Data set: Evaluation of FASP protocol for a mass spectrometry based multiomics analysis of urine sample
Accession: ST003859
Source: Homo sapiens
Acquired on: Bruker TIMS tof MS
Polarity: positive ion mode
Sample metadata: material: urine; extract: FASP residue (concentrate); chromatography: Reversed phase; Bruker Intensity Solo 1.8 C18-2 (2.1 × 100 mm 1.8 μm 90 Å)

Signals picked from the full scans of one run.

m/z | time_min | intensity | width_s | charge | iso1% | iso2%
875.964 | 0.05 | 4.6e3 | 1 | 1 | 24 | -
845.107 | 0.05 | 4.3e3 | 1 | 1 | 34 | -
425.156 | 0.05 | 4.0e3 | 2 | 1 | 35 | -
773.984 | 0.05 | 3.7e3 | 1 | 2 | 57 | -
805.152 | 0.05 | 3.7e3 | 1 | 1 | 27 | -
453.160 | 0.05 | 3.4e3 | 1 | 1 | 29 | -
855.986 | 0.05 | 3.4e3 | 1 | - | - | -
277.140 | 0.05 | 3.1e3 | 2 | - | - | -
533.203 | 0.05 | 3.0e3 | 1 | - | - | -
977.946 | 0.05 | 3.0e3 | 1 | - | - | -
889.980 | 0.05 | 3.0e3 | 1 | 2 | 55 | -
873.139 | 0.05 | 2.8e3 | 0 | 1 | 27 | -
739.990 | 0.05 | 2.8e3 | 1 | - | - | -
941.125 | 0.05 | 2.7e3 | 1 | - | - | -
585.447 | 0.05 | 2.7e3 | 1 | 1 | 49 | -
542.926 | 0.05 | 2.7e3 | 2 | - | - | -
571.431 | 0.05 | 2.6e3 | 1 | 1 | 42 | -
1011.938 | 0.05 | 2.5e3 | 1 | - | - | -
787.999 | 0.05 | 2.5e3 | 0 | - | - | -
923.974 | 0.05 | 2.5e3 | 1 | - | - | -
277.104 | 0.05 | 2.3e3 | 2 | - | - | -
257.150 | 0.05 | 2.3e3 | 1 | - | - | -
304.299 | 0.05 | 2.1e3 | 1 | - | - | -
419.275 | 0.05 | 9.7e3 | 2 | 1 | 23 | -
353.265 | 0.05 | 6.2e3 | 2 | 1 | 21 | -
909.958 | 0.05 | 4.1e3 | 1 | - | - | -
406.951 | 0.05 | 3.5e3 | 2 | - | - | -
943.951 | 0.05 | 3.1e3 | 1 | - | - | -
497.395 | 0.05 | 3.0e3 | 1 | 1 | 46 | -
392.312 | 0.05 | 2.7e3 | 1 | - | - | -
275.124 | 0.05 | 2.5e3 | 1 | - | - | -
1079.926 | 0.05 | 2.4e3 | 1 | - | - | -
876.467 | 0.05 | 2.3e3 | 1 | - | - | -
567.436 | 0.05 | 2.3e3 | 1 | 1 | 40 | -
910.460 | 0.05 | 2.2e3 | 1 | - | - | -
1045.933 | 0.05 | 2.1e3 | 1 | - | - | -
432.917 | 0.05 | 7.0e3 | 3 | - | - | -
381.296 | 0.05 | 3.9e3 | 2 | - | - | -
275.146 | 0.05 | 3.1e3 | 2 | - | - | -
1111.286 | 0.05 | 3.9e3 | 3 | - | - | -
1179.272 | 0.05 | 2.9e3 | 3 | 2 | 81 | -
1076.790 | 0.06 | 1.1e4 | 3 | - | - | -
839.838 | 0.06 | 1.1e4 | 3 | - | - | -
737.356 | 0.06 | 5.7e3 | 3 | - | - | -
1077.292 | 0.06 | 4.8e3 | 3 | 1 | 18 | -
1020.468 | 0.06 | 3.0e3 | 3 | - | - | -
929.819 | 0.06 | 2.6e3 | 3 | - | - | -
446.886 | 0.06 | 2.5e3 | 2 | - | - | -
1009.305 | 0.06 | 5.3e3 | 3 | - | - | -
703.363 | 0.06 | 4.4e3 | 2 | - | - | -
420.884 | 0.06 | 3.1e3 | 3 | - | - | -
295.941 | 0.06 | 2.4e3 | 2 | - | - | -
839.336 | 0.06 | 1.0e4 | 3 | - | - | -
771.349 | 0.06 | 7.4e3 | 3 | 2 | 140 | -
364.929 | 0.06 | 6.1e3 | 3 | - | - | -
1246.757 | 0.06 | 5.2e3 | 3 | 1 | 27 | -
242.925 | 0.06 | 4.9e3 | 3 | - | - | -
1212.765 | 0.06 | 4.4e3 | 3 | 1 | 31 | -
840.838 | 0.06 | 3.1e3 | 4 | - | - | -
425.135 | 0.06 | 2.5e3 | 2 | - | - | -
159.967 | 0.06 | 2.2e3 | 3 | - | - | -
907.324 | 0.06 | 9.6e3 | 3 | - | - | -
1144.778 | 0.06 | 7.6e3 | 3 | - | - | -
227.376 | 0.06 | 4.1e3 | 2 | - | - | -
952.481 | 0.06 | 2.9e3 | 3 | - | - | -
1077.792 | 0.06 | 2.5e3 | 3 | - | - | -
261.130 | 0.06 | 2.5e3 | 5 | - | - | -
378.899 | 0.06 | 2.1e3 | 3 | - | - | -
805.343 | 0.06 | 9.2e3 | 3 | 2 | 51 | -
228.955 | 0.06 | 7.3e3 | 3 | - | - | -
941.317 | 0.06 | 7.3e3 | 3 | 1 | 19 | -
997.471 | 0.06 | 6.5e3 | 2 | - | - | -
975.144 | 0.06 | 3.4e3 | 3 | - | - | -
884.159 | 0.06 | 3.0e3 | 3 | - | - | -
365.104 | 0.06 | 3.0e3 | 3 | - | - | -
894.841 | 0.06 | 2.3e3 | 3 | - | - | -
1178.771 | 0.06 | 1.1e4 | 3 | - | - | -
952.147 | 0.06 | 5.6e3 | 3 | - | - | -
1145.279 | 0.06 | 3.4e3 | 3 | - | - | -
873.330 | 0.07 | 9.0e3 | 3 | 2 | 58 | -
975.311 | 0.07 | 6.5e3 | 3 | 1 | 17 | -
668.867 | 0.07 | 6.4e3 | 3 | - | - | -
1043.299 | 0.07 | 5.6e3 | 3 | - | - | -
941.818 | 0.07 | 3.5e3 | 3 | - | - | -
1145.780 | 0.07 | 2.3e3 | 3 | - | - | -
860.848 | 0.07 | 2.3e3 | 3 | - | - | -
975.478 | 0.07 | 2.3e3 | 2 | - | - | -
929.484 | 0.07 | 5.0e3 | 3 | 1 | 11 | -
1009.806 | 0.07 | 2.9e3 | 3 | - | - | -
826.855 | 0.07 | 2.3e3 | 3 | 1 | 21 | -
1020.134 | 0.07 | 4.8e3 | 3 | - | - | -
692.832 | 0.07 | 2.4e3 | 4 | - | - | -
1088.456 | 0.07 | 2.4e3 | 2 | - | - | -
792.861 | 0.07 | 2.2e3 | 3 | - | - | -
1065.459 | 0.07 | 4.4e3 | 3 | - | - | -
997.806 | 0.07 | 3.0e3 | 3 | - | - | -
1043.131 | 0.07 | 2.9e3 | 3 | - | - | -
1065.794 | 0.07 | 2.8e3 | 3 | - | - | -
1156.107 | 0.07 | 2.5e3 | 3 | 1 | 37 | -
306.893 | 0.08 | 3.8e3 | 6 | - | - | -
